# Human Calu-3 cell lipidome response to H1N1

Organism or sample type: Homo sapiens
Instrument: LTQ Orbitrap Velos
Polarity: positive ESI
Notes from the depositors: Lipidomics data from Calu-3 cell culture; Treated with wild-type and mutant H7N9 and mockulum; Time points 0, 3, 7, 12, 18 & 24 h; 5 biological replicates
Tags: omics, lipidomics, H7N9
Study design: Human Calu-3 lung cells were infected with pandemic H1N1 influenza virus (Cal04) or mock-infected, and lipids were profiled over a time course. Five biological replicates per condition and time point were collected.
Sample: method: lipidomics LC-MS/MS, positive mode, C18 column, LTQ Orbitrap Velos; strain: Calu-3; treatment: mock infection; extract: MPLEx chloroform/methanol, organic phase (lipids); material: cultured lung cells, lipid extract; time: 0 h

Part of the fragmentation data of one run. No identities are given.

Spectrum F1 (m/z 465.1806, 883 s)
# MZ	Relative intensity [%]
434.1334	100.0
388.1726	68.1
410.1183	20.0
433.1246	7.7
409.0355	5.0
387.1216	4.5
378.1718	3.6
332.1122	2.9
449.2906	2.6
448.4972	2.2
376.9776	1.3
435.2388	1.2
389.2443	1.1
370.2051	1.0

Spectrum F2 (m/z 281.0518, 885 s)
# MZ	Relative intensity [%]
263.1793	100.0
245.1556	17.9
235.2020	10.8
169.1066	8.4
225.0465	6.3
197.1108	3.8
150.9968	3.4
155.1179	3.4
149.0927	2.5
165.1628	2.0
141.0948	1.9
221.1447	1.9
239.1221	1.6
135.1664	1.6

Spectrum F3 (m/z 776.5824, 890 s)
# MZ	Relative intensity [%]
591.4122	100.0
759.6667	65.9
758.8551	20.1
573.2920	11.9
678.5974	8.7
716.3018	7.9
301.1752	7.5
547.4619	6.3
730.5602	4.9
732.8513	4.1
407.2936	4.0
645.3395	3.2
726.1910	3.2
689.5577	3.0

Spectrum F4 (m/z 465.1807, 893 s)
# MZ	Relative intensity [%]
433.1646	100.0
387.2184	68.2
409.1392	20.9
331.1462	3.4
377.1022	2.3
447.3173	1.6
434.0872	1.6
369.2018	1.2

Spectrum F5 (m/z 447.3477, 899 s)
# MZ	Relative intensity [%]
391.1070	100.0
259.0129	68.4
147.1168	20.4
335.0442	17.7
223.0516	16.3
177.0309	15.2
279.1146	10.9
215.1428	10.5
271.2047	8.0
241.0033	4.9
165.0311	4.5
159.0806	3.5
161.0362	3.3
113.0000	3.2

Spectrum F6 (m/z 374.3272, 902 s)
# MZ	Relative intensity [%]
255.2180	100.0
374.3296	21.9
319.1125	11.5
210.2113	1.4
357.3141	1.2
356.2900	1.1

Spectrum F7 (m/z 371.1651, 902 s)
# MZ	Relative intensity [%]
105.0337	100.0
217.1010	86.5
195.0358	25.5
371.1690	10.1
339.1378	9.0
116.9681	5.6
285.0096	4.1
355.0689	2.3
215.0834	2.2
129.0548	2.1
111.0442	2.1
268.9508	2.1
310.9966	1.5
91.0544	1.5

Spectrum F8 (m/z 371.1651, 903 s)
# MZ	Relative intensity [%]
217.0412	100.0
339.1024	99.0
355.0431	46.8
259.1368	30.5
353.1837	22.9
371.1666	14.2
328.9716	10.0
241.1675	7.1
129.0214	6.3
315.1790	6.2
251.1184	6.1
147.0100	5.2
105.0489	4.1
207.1559	2.4

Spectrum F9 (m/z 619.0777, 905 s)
# MZ	Relative intensity [%]
601.1234	100.0
155.0045	8.7
559.2291	6.8
573.2408	4.9
560.5049	3.5
561.2833	3.4
574.6599	3.2
534.0195	3.1
602.1335	2.8
562.1689	2.4
589.8715	2.3
571.5016	1.7
343.1801	1.7
535.1470	1.7

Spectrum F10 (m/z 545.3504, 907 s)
# MZ	Relative intensity [%]
527.3367	100.0
485.2607	80.4
526.4036	44.8
184.0347	39.4
486.2272	20.3
500.3356	15.8
487.2453	14.3
528.3237	13.4
489.1358	11.7
513.2155	9.2
439.0081	8.0
488.3478	6.7
498.2972	6.5
501.1825	6.4

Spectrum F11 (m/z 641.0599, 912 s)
# MZ	Relative intensity [%]
623.3508	100.0
583.2174	63.1
622.3757	40.6
581.1376	33.1
584.2513	25.6
624.0511	20.9
605.5051	16.0
585.4239	14.3
582.5488	13.8
449.0652	12.6
579.2335	12.2
363.1718	11.9
387.2319	11.4
403.4639	11.2

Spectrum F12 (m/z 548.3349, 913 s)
# MZ	Relative intensity [%]
184.0343	100.0
531.4012	38.4
530.4275	10.2
488.1499	2.1
539.9979	2.0
124.9271	1.5
505.4731	1.5
487.1943	1.4

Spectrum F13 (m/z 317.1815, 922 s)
# MZ	Relative intensity [%]
118.0261	100.0
117.0324	84.8
299.1654	32.3
119.0409	31.8
194.0893	22.9
195.0820	17.7
196.0822	9.7
193.1274	7.4
197.1659	6.9
121.1269	3.9
106.1421	3.0
271.2761	2.9
122.1510	2.7
238.1299	2.1

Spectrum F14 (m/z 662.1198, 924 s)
# MZ	Relative intensity [%]
198.0414	100.0
170.0714	17.3
643.6901	4.9
617.5207	4.8
644.6367	4.4
575.1693	4.1
577.1058	3.9
645.5051	3.3
652.9789	3.2
482.1038	2.7
604.4139	2.6
627.2990	2.5
564.3868	2.4
599.2151	2.2

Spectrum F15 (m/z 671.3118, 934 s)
# MZ	Relative intensity [%]
653.3088	100.0
597.2982	16.2
611.1196	10.8
654.4916	10.1
615.3347	9.4
573.5664	4.1
485.3221	3.4
662.6740	3.3
625.3578	3.2
608.5507	2.8
614.0266	2.3
609.3879	2.2
551.3386	2.1
586.1619	1.9

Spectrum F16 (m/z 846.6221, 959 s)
# MZ	Relative intensity [%]
661.6943	100.0
748.7008	18.6
759.6442	11.4
639.5826	9.3
828.6630	8.5
793.2926	7.2
801.8506	6.5
564.3970	6.2
761.5028	5.9
661.0520	5.2
726.8907	4.7
787.8433	4.1
562.4302	3.9
546.2634	3.6

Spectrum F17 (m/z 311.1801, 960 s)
# MZ	Relative intensity [%]
233.0565	100.0
205.0389	19.4
207.0620	16.4
105.1039	10.9
181.1462	10.5
293.1687	9.7
167.0818	9.0
219.1697	8.5
193.0622	5.5
195.1368	4.1
151.0329	1.9
275.3302	1.9
155.1289	1.7
131.1122	1.6

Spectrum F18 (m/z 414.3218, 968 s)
# MZ	Relative intensity [%]
397.2986	100.0
396.2099	20.9
356.0583	5.3
314.2137	4.2
369.2881	3.6
256.2509	3.5
271.1263	3.1
405.0150	3.1
310.0662	2.9
270.1547	2.6
379.2949	2.5
330.0049	2.5
353.9946	2.4
227.1150	2.3

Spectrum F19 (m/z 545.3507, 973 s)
# MZ	Relative intensity [%]
545.3476	100.0
527.4504	65.0
528.3182	32.3
486.7647	28.8
485.3449	19.1
513.3568	18.7
526.7406	17.3
184.0770	15.2
488.0011	13.1
441.2274	11.4
536.8301	11.3
509.2699	11.0
501.3135	10.9
500.6103	9.6

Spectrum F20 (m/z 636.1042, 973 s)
# MZ	Relative intensity [%]
580.2296	100.0
573.0706	34.9
184.0732	31.7
524.1671	23.3
575.2530	17.0
579.2219	14.3
301.7667	7.9
280.7993	7.6
190.1709	7.4
583.1786	7.4
316.3174	6.7
314.2259	6.6
124.1211	6.6
235.8278	6.3

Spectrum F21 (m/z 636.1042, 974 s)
# MZ	Relative intensity [%]
618.5038	100.0
619.1782	88.0
601.0950	80.4
580.2182	24.4
579.3921	13.3
550.7453	10.8
573.2836	7.8
577.3843	7.0
576.1204	6.8
574.5486	6.3
604.4160	6.2
583.4860	5.5
613.7961	5.2
531.3315	5.0

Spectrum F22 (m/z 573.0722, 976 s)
# MZ	Relative intensity [%]
184.0096	100.0
555.3815	92.1
556.3552	35.8
554.3477	32.6
511.2365	24.1
564.0968	12.6
513.2652	12.5
528.5702	11.7
515.3135	11.2
517.1826	10.2
544.9077	10.1
427.2042	10.0
383.3018	9.6
441.4775	9.6

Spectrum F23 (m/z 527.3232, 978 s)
# MZ	Relative intensity [%]
510.2359	100.0
454.1432	44.2
398.1530	41.6
191.1124	41.2
484.2456	3.8
508.8203	1.8
135.0354	1.7
518.9559	1.5
470.9872	1.4
467.5157	1.3
386.3455	1.2
452.0910	1.1

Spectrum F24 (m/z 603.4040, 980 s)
# MZ	Relative intensity [%]
545.3178	100.0
603.4067	23.3
518.3314	19.2
586.4079	12.2
585.2708	8.1
493.2481	3.0
542.3963	2.4
543.3974	2.4
265.2807	2.3
560.9384	2.2
559.1567	1.9
594.4409	1.7
341.1548	1.6
520.4518	1.5

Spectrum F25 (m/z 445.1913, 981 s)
# MZ	Relative intensity [%]
389.1368	100.0
335.1396	69.6
271.1680	36.6
241.1334	26.5
333.0000	20.2
215.0627	15.2
279.1365	13.4
353.1837	8.1
159.0172	4.0
223.0476	3.2
243.1615	3.2
213.1296	2.4
427.3137	2.4
390.0526	2.0

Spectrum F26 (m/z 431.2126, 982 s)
# MZ	Relative intensity [%]
320.9208	100.0
318.9502	49.8
225.0326	47.6
375.1954	16.3
413.2249	11.4
337.2228	10.0
208.9861	9.4
385.1997	6.2
210.9161	5.5
281.1143	4.9
311.2164	4.5
353.2224	3.6
335.2193	3.4
161.1152	3.2

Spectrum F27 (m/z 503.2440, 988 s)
# MZ	Relative intensity [%]
486.3390	100.0
485.3220	57.6
503.2369	56.6
362.2909	37.5
297.1208	21.7
442.9122	17.0
447.2525	16.2
459.3356	8.1
281.0371	7.5
253.0455	7.3
445.3456	6.6
471.3380	6.4
383.2206	6.2
423.3580	6.1

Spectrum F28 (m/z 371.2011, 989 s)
# MZ	Relative intensity [%]
315.0857	100.0
259.1294	56.7
355.0273	17.2
353.1965	16.8
241.0913	15.8
301.0504	15.0
128.9443	12.1
146.9696	10.9
313.0139	10.2
328.9569	9.8
205.0374	7.3
196.9871	6.5
198.9892	5.0
227.0622	4.9

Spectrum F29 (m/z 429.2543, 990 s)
# MZ	Relative intensity [%]
98.9843	100.0
208.9529	53.5
359.0283	11.6
309.1273	9.3
318.9220	9.2
370.9629	7.9
341.0175	5.4
371.9584	3.7
105.0336	3.0
361.9617	2.8
149.0449	2.5
105.0699	1.5
172.9759	1.3
323.1417	1.3

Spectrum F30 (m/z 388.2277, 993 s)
# MZ	Relative intensity [%]
269.3369	100.0
371.2202	56.3
255.1906	36.2
370.3269	23.1
333.1277	15.1
254.2903	5.2
223.0813	5.0
332.2023	4.9
352.2641	4.9
328.0714	4.9
315.2485	3.4
314.1454	3.3
328.9780	2.5
331.3357	2.4

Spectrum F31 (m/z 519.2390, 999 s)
# MZ	Relative intensity [%]
460.2544	100.0
463.2058	75.8
501.2689	62.2
459.2455	38.5
502.2166	35.5
510.6768	19.2
399.2043	16.6
461.2974	9.2
271.1444	8.1
487.3055	7.6
297.1714	7.4
461.9870	7.1
433.6872	7.1
417.2691	6.1

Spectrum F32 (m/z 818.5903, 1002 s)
# MZ	Relative intensity [%]
633.6541	100.0
801.4015	30.2
720.5382	15.8
733.5957	15.3
731.5765	13.1
782.8568	11.1
774.7611	10.9
809.5623	10.1
534.2515	9.6
790.9132	9.4
783.5625	9.1
759.0205	8.8
802.0326	7.8
802.7150	7.7

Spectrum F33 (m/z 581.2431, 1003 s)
# MZ	Relative intensity [%]
525.1592	100.0
563.4396	40.9
523.3066	27.7
564.3791	23.8
562.5239	17.1
538.0746	14.4
572.5184	14.3
565.0249	14.1
520.7811	13.9
505.2451	13.0
550.5955	12.0
441.1576	11.4
521.4892	10.7
544.9245	10.2

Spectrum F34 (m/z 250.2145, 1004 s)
# MZ	Relative intensity [%]
250.2140	100.0
241.9872	30.6
153.0699	18.8
233.0358	12.2
223.9764	8.0
95.0495	5.5
164.9188	2.5
232.0754	2.5
175.0149	2.4
152.0621	1.8
183.8687	1.6
134.0011	1.2

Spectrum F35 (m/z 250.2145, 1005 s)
# MZ	Relative intensity [%]
250.2154	100.0
232.1281	77.9
233.0240	29.3
176.1472	18.2
150.1966	16.6
190.1544	11.2
122.1013	10.7
152.1769	9.2
222.0602	8.0
193.0630	6.8
192.0757	5.6
209.1907	5.4
157.0479	5.0
190.9517	4.2

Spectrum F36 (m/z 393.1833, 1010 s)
# MZ	Relative intensity [%]
375.3096	100.0
319.2599	22.1
361.1194	21.5
333.2663	18.1
349.1325	16.5
337.0732	15.9
207.0133	13.6
365.3099	13.6
376.2732	10.6
273.1585	10.4
301.2602	10.3
281.1727	9.8
155.0777	9.5
280.1686	8.5

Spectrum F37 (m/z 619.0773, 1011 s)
# MZ	Relative intensity [%]
601.0551	100.0
573.0992	38.3
154.9692	7.8
602.0760	2.5
559.3661	1.7
127.1586	1.4
558.6857	1.3
573.9277	1.2
563.2500	1.1

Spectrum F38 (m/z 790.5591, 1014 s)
# MZ	Relative intensity [%]
773.6035	100.0
591.3506	82.4
605.6129	59.1
692.5708	13.8
772.1041	5.6
731.0635	4.8
705.2321	3.9
441.3380	3.5
729.6167	3.4
470.2592	3.2
782.0460	3.2
550.0735	3.0
509.4020	2.9
660.4486	2.9

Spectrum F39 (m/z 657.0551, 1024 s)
# MZ	Relative intensity [%]
657.0527	100.0
544.1937	23.4
545.1946	14.6
364.1769	14.4
601.2580	10.4
363.1725	8.9
104.8695	8.2
600.2621	7.4
308.1173	7.2
547.9766	6.8
576.1472	6.7
500.0235	6.5
339.3812	6.3
249.7922	6.2

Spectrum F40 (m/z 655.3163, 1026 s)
# MZ	Relative intensity [%]
543.1895	100.0
363.1721	99.0
307.1094	38.4
181.0257	28.1
599.2516	23.9
487.1295	19.7
419.2296	10.3
655.3140	7.6
251.0479	6.8
313.1173	4.2
314.8085	4.2
638.9844	3.5
536.2728	3.5
645.8314	3.4

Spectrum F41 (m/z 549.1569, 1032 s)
# MZ	Relative intensity [%]
532.2503	100.0
531.4091	63.6
493.2590	55.0
530.4270	31.8
540.5377	30.7
184.1180	30.4
491.3136	23.4
461.1562	14.2
519.2598	13.6
443.3173	13.4
489.2790	13.3
427.4384	13.0
487.2932	12.4
490.0200	12.4

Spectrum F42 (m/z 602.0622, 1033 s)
# MZ	Relative intensity [%]
602.0663	100.0
137.9611	14.4
584.5182	12.1
545.9907	5.7
583.5400	3.9
509.4391	3.1
416.1803	2.5
574.2740	2.3
463.4577	2.2
527.4747	2.0
541.4294	1.8
283.1636	1.4
544.4354	1.3
510.2888	1.2

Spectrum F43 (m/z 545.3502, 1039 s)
# MZ	Relative intensity [%]
146.9818	100.0
486.2673	66.9
340.2923	41.1
485.2651	14.2
545.3420	12.4
339.2882	12.3
147.9851	7.1
283.2636	4.2
362.2770	3.6
184.0731	3.3
413.2408	2.4
195.0028	2.2
464.6688	2.1
355.3584	2.1

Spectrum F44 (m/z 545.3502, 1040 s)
# MZ	Relative intensity [%]
486.3032	100.0
485.3541	36.5
527.2588	11.2
487.3594	5.2
528.1617	4.4
499.4289	2.5
460.1210	1.6
530.2953	1.4
482.3779	1.4
515.4926	1.2
510.5139	1.1
501.3196	1.0
457.2413	1.0
460.8958	1.0

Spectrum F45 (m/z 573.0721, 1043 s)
# MZ	Relative intensity [%]
555.5228	100.0
183.9981	71.8
554.3893	54.4
517.0475	16.5
556.5502	11.7
488.2484	8.7
373.3849	6.7
513.3181	6.1
511.3082	5.9
185.0887	5.4
546.7944	5.3
545.3580	4.8
538.5079	4.4
529.0110	4.3

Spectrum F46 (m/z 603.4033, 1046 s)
# MZ	Relative intensity [%]
519.2600	100.0
587.3235	77.8
586.2517	61.6
546.2220	60.5
544.2454	34.3
518.1341	33.7
568.2834	27.1
515.3315	26.7
560.5868	17.8
528.6174	15.3
319.1843	14.3
457.3306	14.1
443.4446	13.9
466.0163	13.5

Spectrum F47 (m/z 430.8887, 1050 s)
# MZ	Relative intensity [%]
320.9242	100.0
318.9050	36.7
208.9614	14.9
311.3858	10.0
375.2469	6.8
413.3095	4.5
210.9988	4.2
165.0865	2.6
312.2744	1.8
343.0158	1.8
321.8943	1.7
412.3383	1.6
373.1964	1.5
403.8058	1.3

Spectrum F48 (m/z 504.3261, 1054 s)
# MZ	Relative intensity [%]
487.2941	100.0
363.2651	41.0
486.3377	14.8
445.3461	3.3
495.9003	1.5

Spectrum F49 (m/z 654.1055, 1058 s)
# MZ	Relative intensity [%]
637.1580	100.0
644.9072	95.7
636.4908	52.8
645.5195	29.2
635.3978	26.1
547.0167	18.8
609.8814	16.0
593.5091	12.7
569.1834	12.6
171.0754	11.2
595.2745	9.2
622.5378	9.0
591.2129	8.9
173.1240	8.8

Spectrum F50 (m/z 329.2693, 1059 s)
# MZ	Relative intensity [%]
252.9893	100.0
209.0164	79.7
329.2661	62.2
251.0166	39.7
311.1502	37.5
268.2117	16.3
207.0966	12.3
203.0930	7.2
269.2035	7.2
311.9775	6.8
271.2887	6.8
255.1573	6.5
174.8188	5.7
257.2305	4.6

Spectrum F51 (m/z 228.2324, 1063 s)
# MZ	Relative intensity [%]
211.1028	100.0
210.1218	95.0
128.1335	72.4
192.1190	31.7
196.2196	25.3
142.1255	23.7
193.1442	21.8
199.8181	16.8
175.0290	16.4
154.0980	16.0
170.1368	15.8
185.0374	11.6
55.0789	7.4
178.1731	7.3

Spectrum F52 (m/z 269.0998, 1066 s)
# MZ	Relative intensity [%]
251.1617	100.0
233.2548	30.4
237.2734	14.9
227.2194	13.2
223.1714	8.3
209.1923	5.9
205.2293	4.9
210.1986	4.8
250.2748	4.6
135.1333	4.6
219.2540	3.7
137.1392	3.3
123.0704	3.2
241.0749	3.2

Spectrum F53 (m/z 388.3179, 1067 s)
# MZ	Relative intensity [%]
269.2361	100.0
371.2580	70.0
370.2972	23.3
356.3830	9.8
327.9338	7.7
285.3499	6.5
332.1223	6.5
331.2013	5.4
361.0526	4.6
342.2314	4.1
163.1394	3.9
337.2206	3.6
344.1308	3.4
182.2182	3.0

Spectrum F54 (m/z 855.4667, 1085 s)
# MZ	Relative intensity [%]
670.3695	100.0
838.6272	48.3
837.3322	45.8
726.5197	44.4
677.5184	20.7
768.4692	20.6
725.9111	20.2
823.5645	19.3
794.4052	17.5
605.2391	16.6
502.3373	15.8
795.2899	14.5
572.4054	14.1
441.3232	12.9

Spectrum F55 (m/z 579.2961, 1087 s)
# MZ	Relative intensity [%]
391.0104	100.0
441.3543	46.5
523.1038	34.4
147.1167	33.7
341.0927	23.4
327.0393	20.7
465.1793	17.6
117.0102	17.3
409.1164	16.4
279.0172	16.1
163.0154	14.4
467.0401	14.1
309.0287	12.6
549.1568	11.5

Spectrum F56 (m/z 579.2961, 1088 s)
# MZ	Relative intensity [%]
465.1808	100.0
523.1815	64.8
391.0089	22.9
441.4362	19.5
467.0849	14.3
561.3833	14.2
521.2411	13.5
549.2855	13.3
341.0421	10.7
519.3871	10.0
409.1869	6.1
562.3347	4.9
560.5725	4.8
524.1605	4.8

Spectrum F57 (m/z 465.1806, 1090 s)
# MZ	Relative intensity [%]
433.1280	100.0
387.1610	67.8
409.1157	60.0
258.9626	9.7
447.2736	6.0
433.7481	4.4
331.1919	3.6
377.1105	3.2
212.9746	2.6
446.2891	2.4
387.9804	1.9
369.1446	1.7
410.0432	1.6

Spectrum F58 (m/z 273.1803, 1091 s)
# MZ	Relative intensity [%]
255.1422	100.0
211.0401	15.9
263.8291	12.3
107.0869	10.4
215.0615	9.6
245.2360	9.3
177.1757	9.2
217.2570	7.8
213.1503	7.6
187.0240	6.6
161.1154	6.4
131.1693	4.7

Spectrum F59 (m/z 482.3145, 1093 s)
# MZ	Relative intensity [%]
341.2731	100.0
465.3749	69.8
464.3387	32.3
339.2885	20.0
340.4058	18.1
426.2416	9.4
283.2219	6.7
424.3980	4.4
447.2776	3.2
425.2570	3.1
473.6607	2.6
446.2928	2.1
271.0695	1.8
169.0909	1.5

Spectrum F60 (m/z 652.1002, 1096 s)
# MZ	Relative intensity [%]
595.3801	100.0
219.1509	67.1
634.0085	53.4
596.3962	34.4
634.8062	20.3
592.2977	15.1
477.4496	13.1
591.4120	12.3
635.7152	11.9
220.1181	11.0
464.1503	10.4
505.5793	8.1
381.3419	6.9
203.1187	6.0
